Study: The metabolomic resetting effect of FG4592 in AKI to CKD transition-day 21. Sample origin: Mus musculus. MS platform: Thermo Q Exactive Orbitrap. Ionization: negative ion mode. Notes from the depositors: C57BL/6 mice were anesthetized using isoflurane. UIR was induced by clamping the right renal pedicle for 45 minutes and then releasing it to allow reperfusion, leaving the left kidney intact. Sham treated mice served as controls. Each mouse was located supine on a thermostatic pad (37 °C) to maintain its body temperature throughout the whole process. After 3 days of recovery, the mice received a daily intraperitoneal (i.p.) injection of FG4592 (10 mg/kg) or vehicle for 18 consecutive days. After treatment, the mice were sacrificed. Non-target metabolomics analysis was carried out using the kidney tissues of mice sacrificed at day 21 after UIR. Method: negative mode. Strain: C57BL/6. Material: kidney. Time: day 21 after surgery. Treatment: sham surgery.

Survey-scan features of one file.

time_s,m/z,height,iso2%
718,141.018,6.0e4,-
718,170.045,5.7e4,-
718,143.070,5.6e4,-
718,223.046,4.6e4,-
718,149.987,4.5e4,-
718,199.097,4.5e4,-
718,157.050,4.5e4,-
718,569.367,4.2e4,-
718,165.030,4.1e4,-
718,83.024,3.4e4,-
718,160.975,3.2e4,-
720,294.208,3.8e5,-
720,598.248,3.4e5,-
720,435.149,1.9e5,-
720,398.219,1.9e5,-
720,371.200,1.8e5,-
720,239.165,1.2e5,-
720,94.003,1.2e5,-
720,106.003,1.1e5,-
720,85.998,8.5e4,-
720,299.099,5.2e4,-
720,453.283,5.0e4,-
720,225.113,5.0e4,-
720,178.087,4.3e4,-
720,286.081,3.4e4,-
721,392.212,5.2e5,-
721,197.807,4.6e5,-
721,277.145,2.9e5,-
721,449.220,1.7e5,-
721,541.336,1.4e5,-
721,428.249,1.0e5,-
721,255.823,9.0e4,-
721,480.313,7.0e4,-
721,293.133,5.8e4,-
721,439.191,5.4e4,-
721,213.113,4.3e4,-
721,95.309,4.0e4,-
721,355.013,3.9e4,-
721,180.030,3.7e4,-
723,641.267,4.4e5,-
723,374.958,4.1e5,-
723,372.962,3.1e5,-
723,132.867,3.0e5,-
723,125.928,2.8e5,-
723,112.998,2.0e5,-
723,583.744,1.6e5,-
723,376.955,1.6e5,-
723,155.865,1.5e5,-
723,381.207,1.0e5,-
723,493.305,1.0e5,-
723,467.288,8.5e4,-
723,136.862,8.3e4,-
723,826.563,7.7e4,-
723,109.933,7.6e4,-
723,128.070,5.5e4,-
723,353.016,5.1e4,-
723,167.045,5.0e4,-
723,190.014,4.6e4,-
723,201.802,4.6e4,-
723,112.014,4.6e4,-
723,820.572,4.3e4,-
723,178.843,4.2e4,-
723,152.046,3.6e4,-
723,183.102,3.6e4,-
723,179.034,3.3e4,-
724,135.970,4.3e5,-
724,121.998,3.1e5,-
724,118.898,1.6e5,-
724,146.965,1.5e5,-
724,138.889,9.3e4,-
724,202.965,8.1e4,-
724,171.019,7.1e4,-
724,133.998,7.0e4,-
724,465.128,6.9e4,-
724,118.964,6.7e4,-
724,285.208,5.7e4,-
724,113.925,5.3e4,-
724,378.953,5.0e4,-
724,431.193,4.9e4,-
724,528.311,4.7e4,-
724,123.019,3.8e4,-
726,402.233,8.3e5,-
726,470.259,3.9e5,-
726,414.233,1.5e5,-
726,150.990,8.6e4,-
726,160.935,8.0e4,-
726,850.563,7.7e4,-
726,526.353,6.9e4,-
726,82.953,6.6e4,-
726,816.541,5.4e4,-
726,564.332,5.0e4,-
726,671.467,3.7e4,-
727,409.228,2.5e5,-
727,482.160,2.4e5,-
727,233.155,7.5e4,-
727,575.054,6.0e4,-
727,165.066,5.8e4,-
729,434.259,8.0e5,-
729,410.259,8.0e5,-
729,464.270,4.1e5,-
729,466.286,3.0e5,-
729,451.294,3.0e5,-
729,192.911,2.1e5,-
729,376.253,1.4e5,-
729,562.215,1.0e5,-
729,494.280,9.3e4,-
729,325.019,7.6e4,-
730,397.228,5.1e5,-
730,393.233,2.8e5,-
730,581.248,2.3e5,-
732,147.564,6.7e5,-
732,147.689,4.3e5,-
732,590.815,3.5e5,-
732,420.244,2.1e5,-
732,406.255,1.9e5,-
732,147.815,1.7e5,-
734,407.248,3.1e5,-
734,435.262,2.6e5,-
734,379.217,1.9e5,-
734,506.316,1.7e5,-
734,472.275,1.7e5,-
734,444.244,1.4e5,-
734,494.318,1.3e5,-
734,353.201,1.1e5,-
735,408.243,5.7e5,-
735,463.294,4.0e5,-
735,353.980,2.6e5,-
735,476.270,2.2e5,-
735,386.977,2.1e5,-
735,367.245,1.5e5,-
735,473.039,1.3e5,-
735,460.275,1.3e5,-
735,229.181,1.2e5,-
735,396.062,5.9e4,-
737,422.259,7.8e5,-
737,504.174,4.3e5,-
737,408.920,3.4e5,-
737,217.854,3.1e5,-
737,388.974,2.4e5,-
737,410.917,2.1e5,-
737,191.056,7.2e4,-
737,200.092,5.8e4,-
737,309.208,5.4e4,-
738,428.248,9.2e5,-
738,364.217,5.6e5,-
738,251.133,4.1e5,-
738,406.923,2.3e5,-
738,390.971,1.5e5,-
738,196.903,1.4e5,-
738,412.914,7.9e4,-
738,173.045,5.3e4,-
740,249.150,8.9e5,-
740,426.233,5.3e5,-
740,299.260,4.8e5,-
740,464.306,3.4e5,-
740,406.228,2.5e5,-
740,291.161,2.5e5,-
740,397.058,1.3e5,-
740,543.106,1.2e5,-
740,394.264,1.1e5,-
740,424.238,1.1e5,-
740,350.041,1.1e5,-
740,285.208,7.4e4,-
740,475.036,7.2e4,-
740,544.104,7.0e4,-
740,159.085,6.1e4,-
740,165.066,5.5e4,-
740,331.268,5.5e4,-
741,406.244,2.8e5,-
741,263.166,2.6e5,-
741,223.134,1.4e5,-
741,575.053,1.4e5,-
741,285.146,1.3e5,-
741,500.058,1.2e5,-
741,508.296,8.8e4,-
741,423.081,8.3e4,-
741,602.073,7.7e4,-
741,329.234,5.9e4,-
741,94.979,5.1e4,-
741,84.950,4.9e4,-
741,153.055,4.8e4,-
741,138.029,4.5e4,-
741,167.045,4.4e4,-
741,147.019,3.9e4,-
743,96.008,2.3e5,-
743,82.953,1.1e5,-
743,301.239,9.0e4,-
743,133.049,8.9e4,-
743,552.369,8.2e4,-
743,170.045,5.9e4,-
743,158.045,4.6e4,-
743,145.097,3.8e4,-
745,335.224,3.7e5,-
745,377.071,2.1e5,-
745,680.380,1.8e5,-
745,165.018,6.1e4,-
745,118.964,6.1e4,-
745,161.035,5.8e4,-
745,112.039,4.5e4,-
745,421.228,4.0e4,-
